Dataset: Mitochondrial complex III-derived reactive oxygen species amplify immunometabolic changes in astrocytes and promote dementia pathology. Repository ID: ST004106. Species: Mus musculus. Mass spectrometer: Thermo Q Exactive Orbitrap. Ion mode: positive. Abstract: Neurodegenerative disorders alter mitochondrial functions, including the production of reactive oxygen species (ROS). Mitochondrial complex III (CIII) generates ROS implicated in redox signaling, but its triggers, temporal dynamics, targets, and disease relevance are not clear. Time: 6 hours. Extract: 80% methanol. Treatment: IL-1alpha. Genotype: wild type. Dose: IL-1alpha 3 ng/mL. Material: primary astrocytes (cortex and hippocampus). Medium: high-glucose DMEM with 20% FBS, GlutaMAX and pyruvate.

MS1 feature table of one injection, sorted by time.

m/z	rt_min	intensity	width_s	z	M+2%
499.094	11.38	8.3e4	10	-	-
432.173	11.38	5.9e4	8	-	-
112.039	11.38	5.6e4	33	-	-
185.165	11.38	4.3e4	23	-	-
477.113	11.40	3.5e5	11	1	-
344.085	11.40	1.5e5	10	-	-
148.097	11.40	8.9e4	100	-	-
90.091	11.40	7.3e4	6	-	-
303.177	11.40	7.2e4	20	-	-
94.052	11.40	6.8e4	26	-	-
271.077	11.40	5.6e4	12	-	-
327.007	11.40	4.3e4	14	-	-
282.118	11.42	3.9e5	16	1	-
271.089	11.42	3.5e5	12	-	-
352.054	11.42	1.8e5	26	-	-
234.144	11.42	9.2e4	22	-	-
418.129	11.42	8.3e4	5	-	-
353.094	11.42	8.2e4	19	-	-
500.148	11.42	7.3e4	7	-	-
324.183	11.42	7.0e4	16	-	-
335.063	11.42	6.8e4	12	-	-
428.037	11.42	6.4e4	17	-	-
353.107	11.42	6.3e4	7	-	-
232.081	11.42	6.2e4	13	-	-
593.195	11.42	5.7e4	6	-	-
475.151	11.42	5.6e4	5	-	-
158.165	11.42	5.6e4	11	-	-
230.050	11.44	1.8e5	14	-	-
290.170	11.44	1.7e5	16	-	-
172.060	11.44	1.4e5	14	-	-
180.086	11.44	1.2e5	19	-	-
122.096	11.44	1.2e5	382	-	-
768.120	11.44	1.1e5	18	-	-
149.070	11.44	1.0e5	24	-	-
195.036	11.44	7.8e4	6	-	-
289.161	11.44	6.7e4	13	-	-
131.047	11.44	6.6e4	13	-	-
200.996	11.44	6.5e4	6	-	-
151.061	11.44	6.0e4	51	-	-
124.076	11.44	5.9e4	6	-	-
811.601	11.44	5.8e4	21	-	-
138.091	11.44	5.2e4	25	-	-
127.039	11.44	4.8e4	6	-	-
120.102	11.44	4.7e4	11	-	-
122.060	11.44	4.7e4	8	-	-
252.032	11.44	4.6e4	7	-	-
199.001	11.46	2.5e5	7	-	-
252.082	11.46	2.2e5	14	1	22
342.139	11.46	1.5e5	10	-	-
226.037	11.46	1.1e5	13	-	-
295.113	11.46	1.1e5	8	-	-
232.100	11.46	1.0e5	13	-	-
464.135	11.46	7.9e4	8	-	-
250.105	11.46	5.5e4	12	-	-
169.097	11.46	4.2e4	7	-	-
189.087	11.48	1.8e5	13	-	-
493.123	11.48	1.2e5	17	-	-
85.048	11.48	9.0e4	13	-	-
515.105	11.48	5.4e4	7	-	-
149.080	11.48	4.5e4	25	-	-
479.110	11.48	4.3e4	11	-	-
98.060	11.50	2.9e5	6	-	-
149.066	11.50	2.6e5	17	-	-
457.096	11.50	2.1e5	10	-	-
339.064	11.50	1.8e5	20	-	-
639.121	11.50	6.3e4	8	-	-
536.174	11.50	6.1e4	6	-	-
904.199	11.50	5.4e4	8	-	-
373.321	11.50	4.4e4	5	-	-
148.070	11.52	2.6e5	11	-	-
310.112	11.52	2.6e5	7	-	-
162.066	11.52	2.3e5	16	-	-
192.024	11.52	2.3e5	16	-	-
617.140	11.52	2.2e5	14	-	-
131.034	11.52	2.0e5	16	-	-
304.100	11.52	1.5e5	11	-	-
130.055	11.52	1.4e5	16	-	-
170.042	11.52	1.3e5	14	-	-
575.141	11.52	1.2e5	11	-	-
332.095	11.52	1.2e5	5	-	-
274.103	11.52	8.8e4	5	-	-
211.056	11.52	7.5e4	16	-	-
722.193	11.52	7.3e4	5	-	-
305.101	11.52	7.0e4	10	-	-
85.028	11.52	6.0e4	11	-	-
135.055	11.52	5.6e4	369	-	-
168.032	11.54	1.9e5	14	-	-
198.043	11.54	1.6e5	14	-	-
162.087	11.54	1.6e5	12	-	-
214.091	11.54	1.5e5	29	-	-
261.155	11.54	1.3e5	13	-	-
597.124	11.54	1.0e5	10	-	-
130.046	11.54	8.3e4	10	-	-
144.071	11.54	8.2e4	10	-	-
106.086	11.54	7.9e4	56	-	-
164.066	11.54	7.3e4	39	-	-
206.102	11.54	6.1e4	21	-	-
479.078	11.54	5.7e4	10	-	-
730.235	11.54	5.5e4	18	-	-
452.187	11.54	4.0e4	8	-	-
324.128	11.56	1.9e5	8	-	-
110.071	11.56	1.8e5	50	-	-
471.111	11.56	1.8e5	10	-	-
353.080	11.56	1.1e5	11	-	-
365.104	11.56	1.1e5	17	-	-
274.212	11.56	1.0e5	14	-	-
414.160	11.56	8.6e4	10	-	-
736.209	11.56	8.5e4	8	-	-
346.110	11.56	7.8e4	6	-	-
146.081	11.56	7.2e4	117	-	-
493.108	11.56	6.4e4	12	-	-
186.185	11.56	6.2e4	365	-	-
155.081	11.56	6.1e4	182	-	-
218.150	11.56	6.1e4	11	-	-
367.109	11.56	5.3e4	5	-	-
136.112	11.56	5.0e4	23	-	-
231.123	11.56	4.4e4	13	-	-
323.144	11.58	1.5e5	10	-	-
145.049	11.58	1.3e5	11	-	-
326.030	11.58	1.0e5	11	-	-
252.053	11.58	8.8e4	8	-	-
216.086	11.58	6.9e4	11	-	-
195.122	11.58	5.9e4	61	-	-
145.062	11.58	5.3e4	11	-	-
139.086	11.58	5.3e4	97	-	-
367.123	11.58	4.0e4	7	-	-
348.012	11.58	3.8e4	8	-	-
489.114	11.60	3.2e5	12	1	-
332.038	11.60	2.5e5	13	-	-
285.119	11.60	1.9e5	12	-	-
200.032	11.60	1.7e5	10	-	-
310.168	11.60	1.6e5	12	-	-
291.154	11.60	1.6e5	12	-	-
240.053	11.60	1.4e5	11	-	-
491.129	11.60	1.3e5	14	-	-
471.125	11.60	1.1e5	8	-	-
169.058	11.60	9.2e4	33	-	-
345.126	11.60	8.3e4	10	-	-
227.069	11.60	8.0e4	14	-	-
333.095	11.60	7.9e4	13	-	-
347.111	11.60	7.8e4	8	-	-
332.101	11.60	6.5e4	13	-	-
493.093	11.60	6.1e4	6	-	-
279.154	11.60	6.0e4	10	-	-
789.617	11.60	5.5e4	10	-	-
703.573	11.60	5.0e4	46	-	-
511.096	11.60	5.0e4	8	-	-
213.098	11.62	2.5e5	29	-	-
206.040	11.62	2.2e5	8	-	-
436.142	11.62	1.3e5	12	-	-
367.096	11.62	8.1e4	8	-	-
347.228	11.62	7.3e4	11	-	-
166.047	11.62	6.7e4	11	-	-
205.118	11.62	6.2e4	12	-	-
142.034	11.62	6.1e4	30	-	-
443.091	11.62	5.9e4	7	-	-
215.157	11.62	5.8e4	19	-	-
472.114	11.62	5.3e4	8	-	-
168.076	11.62	5.3e4	85	-	-
156.102	11.62	5.0e4	79	-	-
161.092	11.62	4.5e4	45	-	-
171.095	11.62	4.1e4	49	-	-
513.110	11.62	4.0e4	11	-	-
127.058	11.62	3.3e4	49	-	-
179.092	11.64	1.6e5	332	-	-
293.084	11.64	1.3e5	13	-	-
331.147	11.64	1.1e5	11	-	-
373.163	11.64	9.0e4	13	-	-
429.075	11.64	6.5e4	15	-	-
227.060	11.64	5.4e4	29	-	-
244.066	11.64	4.5e4	12	-	-
296.106	11.64	4.1e4	13	-	-
318.202	11.64	3.9e4	7	-	-
225.084	11.64	3.0e4	8	-	-
273.119	11.66	2.2e5	13	-	-
271.103	11.66	1.4e5	23	-	-
290.134	11.66	7.1e4	11	-	-
226.072	11.66	6.3e4	39	-	-
421.111	11.66	6.0e4	10	-	-
156.964	11.66	5.9e4	11	-	-
142.948	11.66	5.1e4	18	-	-
233.076	11.66	4.8e4	11	-	-
161.079	11.66	4.6e4	34	-	-
768.552	11.66	4.1e4	13	-	-
303.067	11.68	1.3e5	12	-	-
325.049	11.68	1.0e5	10	-	-
238.066	11.68	7.2e4	11	-	-
134.050	11.68	6.8e4	11	-	-
262.150	11.68	6.6e4	19	-	-
532.186	11.68	5.2e4	7	-	-
428.036	11.68	4.4e4	9	-	-
197.040	11.68	4.3e4	7	-	-
438.219	11.68	3.1e4	6	-	-
126.091	11.68	3.1e4	34	-	-
328.125	11.68	3.0e4	6	-	-
116.034	11.70	3.5e5	13	-	-
178.008	11.70	3.1e5	11	-	-
289.051	11.70	1.6e5	10	1	-
324.045	11.70	6.5e4	17	-	-
401.043	11.70	6.3e4	7	-	-
415.059	11.70	5.9e4	13	-	-
135.042	11.70	4.7e4	10	-	-
309.033	11.70	4.5e4	7	-	-
151.086	11.70	4.4e4	138	-	-
422.089	11.70	4.1e4	5	-	-
228.232	11.70	3.6e4	10	-	-
157.061	11.72	2.4e5	13	-	-
311.033	11.72	1.2e5	9	-	-
216.035	11.72	1.1e5	11	-	-
291.129	11.72	8.8e4	11	-	-
257.061	11.72	6.6e4	10	-	-
498.219	11.72	5.9e4	12	-	-
298.101	11.72	4.7e4	11	-	-
232.140	11.74	2.1e5	20	-	-
74.024	11.74	1.3e5	13	-	-
238.017	11.74	6.2e4	13	-	-
463.097	11.74	5.2e4	7	-	-
350.228	11.74	4.4e4	22	-	-
204.086	11.76	2.4e5	12	-	-
408.089	11.76	1.3e5	9	-	-
212.053	11.76	1.2e5	11	-	-
190.071	11.76	1.2e5	12	-	-
469.115	11.76	7.6e4	6	-	-
364.108	11.76	5.5e4	11	-	-
184.066	11.76	5.0e4	9	-	-
422.126	11.76	4.7e4	11	-	-
263.087	11.76	3.7e4	6	-	-
436.121	11.76	3.6e4	6	-	-
147.070	11.76	3.0e4	23	-	-
204.134	11.78	3.1e5	20	1	-
297.034	11.78	2.5e5	14	-	-
336.077	11.78	2.2e5	10	-	-
285.069	11.78	4.8e4	11	-	-
430.059	11.78	3.0e4	5	-	-
243.037	11.80	3.4e4	9	-	-
147.082	11.80	3.3e4	9	-	-
227.064	11.82	1.7e5	12	-	-
132.065	11.82	1.1e5	51	-	-
350.092	11.82	4.5e4	16	-	-
177.062	11.84	1.7e5	14	-	-
188.055	11.84	1.2e5	14	-	-
226.081	11.84	9.4e4	16	-	-
319.016	11.84	5.4e4	11	-	-
208.019	11.84	4.6e4	11	-	-
438.100	11.84	4.2e4	7	-	-
112.999	11.84	3.7e4	10	-	-
218.124	11.84	3.4e4	10	-	-
170.081	11.84	3.1e4	21	-	-
81.033	11.84	2.9e4	18	-	-
416.071	11.86	1.3e5	10	-	-
366.087	11.86	1.3e5	10	-	-
265.058	11.86	8.2e4	17	-	-
438.053	11.86	6.7e4	10	-	-
215.017	11.86	6.0e4	12	-	-
477.084	11.86	5.0e4	9	-	-
342.043	11.86	4.3e4	17	-	-
176.091	11.86	3.0e4	33	-	-
72.081	11.88	2.5e5	22	-	-
103.086	11.90	3.6e5	60	-	-
148.079	11.90	2.9e5	45	-	-
146.045	11.90	2.1e5	12	-	-
118.050	11.90	1.8e5	14	-	-
100.039	11.90	1.1e5	17	-	-
319.160	11.90	8.7e4	10	-	-
332.094	11.90	6.8e4	14	-	-
156.083	11.90	5.9e4	25	-	-
156.071	11.90	4.1e4	22	-	-
102.066	11.90	3.8e4	14	-	-
327.043	11.90	3.7e4	7	-	-
281.029	11.90	3.5e4	11	-	-
451.148	11.90	3.4e4	9	-	-
133.097	11.90	3.0e4	17	-	-
233.149	11.92	3.8e5	12	1	-
147.113	11.92	3.5e5	17	-	-
292.102	11.92	2.8e5	11	-	-
177.102	11.92	2.4e5	42	-	-
206.152	11.92	2.1e5	21	2	-
178.071	11.92	1.6e5	15	-	-
304.087	11.92	1.0e5	18	-	-
384.114	11.92	9.8e4	15	-	-
536.213	11.92	9.7e4	22	-	-
190.118	11.92	9.2e4	11	-	-
327.008	11.92	6.4e4	17	-	-
508.206	11.92	5.8e4	17	-	-
391.101	11.92	5.8e4	11	-	-
198.097	11.92	5.0e4	14	-	-
383.115	11.92	4.5e4	9	-	-
120.966	11.92	4.5e4	14	-	-
467.125	11.92	4.3e4	9	-	-
161.992	11.92	3.3e4	10	-	-
248.143	11.92	3.1e4	6	-	-
344.058	11.94	3.1e5	10	1	-
508.170	11.94	2.7e5	16	1	-
205.035	11.94	2.5e5	12	-	-
262.103	11.94	2.2e5	23	-	-
314.039	11.94	1.8e5	9	-	-
305.027	11.94	1.7e5	10	-	-
220.003	11.94	1.6e5	12	-	-
424.064	11.94	1.5e5	7	-	-
202.071	11.94	1.2e5	14	-	-
98.984	11.94	1.2e5	12	-	-
250.051	11.94	1.2e5	21	-	-
375.053	11.94	1.1e5	9	-	-
302.063	11.94	9.9e4	16	-	-
261.120	11.94	8.7e4	16	-	-
224.052	11.94	8.3e4	11	-	-
325.092	11.94	8.3e4	11	-	-
299.121	11.94	8.2e4	9	-	-
290.084	11.94	7.6e4	14	-	-
380.111	11.94	6.6e4	11	-	-
290.145	11.94	6.4e4	10	-	-
301.016	11.94	6.4e4	15	-	-
377.035	11.94	6.4e4	7	-	-
455.058	11.94	6.3e4	6	-	-
449.109	11.94	6.3e4	10	-	-
393.297	11.94	5.8e4	22	-	-
216.066	11.94	5.8e4	20	-	-
485.078	11.94	5.8e4	9	-	-
289.161	11.94	5.7e4	15	-	-
442.035	11.94	5.7e4	11	-	-
446.032	11.94	5.6e4	7	-	-
477.026	11.94	5.6e4	7	-	-
284.085	11.94	5.4e4	10	-	-
401.071	11.94	5.1e4	6	-	-
241.985	11.94	4.5e4	14	-	-
259.128	11.94	4.4e4	9	-	-
285.043	11.94	4.2e4	18	-	-
530.152	11.94	4.2e4	7	-	-
89.071	11.94	3.6e4	15	-	-
84.057	11.94	3.2e4	14	-	-
126.128	11.94	3.0e4	27	-	-
143.023	11.94	3.0e4	10	-	-
163.071	11.94	2.9e4	15	-	-
175.119	11.96	3.3e5	47	-	-
260.053	11.96	2.6e5	11	-	-
195.003	11.96	2.0e5	10	-	-
140.011	11.96	1.9e5	12	-	-
336.021	11.96	1.3e5	9	-	-
265.043	11.96	9.9e4	18	-	-
343.011	11.96	7.7e4	10	-	-
402.991	11.96	5.7e4	7	-	-
129.102	11.96	4.4e4	26	-	-
140.107	11.96	4.2e4	173	-	-
140.082	11.96	4.0e4	42	-	-
282.034	11.96	3.8e4	7	-	-
133.105	11.96	3.5e4	23	-	-
326.996	11.96	3.3e4	5	-	-
152.082	11.96	3.2e4	31	-	-
242.064	11.96	3.0e4	5	-	-
280.043	11.98	9.7e4	17	-	-
185.990	11.98	9.6e4	14	-	-
199.001	11.98	6.2e4	21	-	-
216.984	11.98	5.9e4	11	-	-
257.074	11.98	4.9e4	9	-	-
142.020	11.98	4.9e4	12	-	-
190.047	11.98	4.7e4	11	-	-
209.059	11.98	4.3e4	7	-	-
282.040	11.98	3.7e4	12	-	-
108.044	11.98	3.5e4	14	-	-
335.134	11.98	3.2e4	7	-	-
134.071	11.98	2.9e4	14	-	-
268.102	12.01	3.5e5	16	1	-
187.071	12.01	1.2e5	11	-	-
198.087	12.01	1.0e5	12	-	-
314.095	12.01	8.9e4	10	-	-
284.053	12.01	5.5e4	18	-	-
353.113	12.01	4.8e4	15	-	-
272.088	12.01	3.5e4	20	-	-
201.123	12.01	3.3e4	20	-	-
176.066	12.03	1.2e5	12	-	-
245.056	12.03	1.0e5	12	-	-
198.037	12.03	8.5e4	11	-	-
569.055	12.03	7.5e4	14	-	-
494.080	12.03	6.2e4	7	-	-
158.165	12.03	5.1e4	40	-	-
109.076	12.03	3.4e4	41	-	-
217.082	12.03	3.1e4	12	-	-
191.066	12.05	2.5e5	15	-	-
212.030	12.05	7.0e4	10	-	-
184.066	12.05	6.7e4	16	-	-
118.082	12.05	6.0e4	74	-	-
406.038	12.05	5.0e4	7	-	-
228.097	12.05	3.0e4	15	-	-
492.125	12.07	2.3e5	12	1	-
220.081	12.07	2.1e5	25	-	-
414.075	12.07	1.4e5	9	-	-
375.043	12.07	1.3e5	12	-	-
150.058	12.07	5.9e4	145	-	-
118.082	12.07	5.4e4	46	-	-
120.055	12.07	5.2e4	265	-	-
384.056	12.07	5.1e4	7	-	-
413.028	12.07	4.7e4	9	-	-
267.097	12.07	4.2e4	10	-	-
164.143	12.07	3.7e4	20	-	-
312.002	12.07	3.6e4	9	-	-
564.097	12.09	1.6e5	9	-	-
212.035	12.09	1.3e5	7	-	-
468.182	12.09	9.0e4	14	-	-
250.092	12.09	8.2e4	16	-	-
434.110	12.09	6.6e4	9	-	-
